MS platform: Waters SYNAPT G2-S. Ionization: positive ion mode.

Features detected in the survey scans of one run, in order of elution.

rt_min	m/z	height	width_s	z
13.52	137.9643	7.5e3	16	-
13.52	361.2732	6.6e3	12	-
13.52	422.7608	6.4e3	16	-
13.52	182.9617	5.3e3	16	-
13.52	502.3279	3.5e3	12	-
13.52	319.1936	3.0e3	12	-
13.52	341.3045	2.7e3	12	-
13.52	813.5122	2.5e3	30	-
13.58	113.9639	8.4e4	32	-
13.58	111.9686	4.0e3	37	-
13.67	524.4569	2.3e3	13	-
13.73	241.8838	1.2e4	17	-
13.73	213.8891	9.7e3	17	1
13.73	184.8852	4.2e3	17	-
13.73	156.8902	2.6e3	21	-
13.73	197.9166	2.3e3	17	-
13.73	196.8859	2.2e3	12	-
13.73	243.8840	2.1e3	25	-
13.81	131.9300	7.0e3	17	-
13.81	217.8599	2.5e3	45	-
13.81	133.9277	2.5e3	25	-
13.86	258.8861	2.7e3	50	-
13.86	135.9923	2.1e3	48	-
13.94	137.9878	3.2e4	48	1
14.00	130.9668	8.2e3	61	-
14.00	172.9773	2.3e3	45	-
14.06	262.8573	4.2e3	53	1
14.06	234.8625	2.8e3	53	-
14.06	411.7557	2.7e3	43	1
14.06	275.8887	2.6e3	48	-
14.41	229.1410	4.0e3	15	-
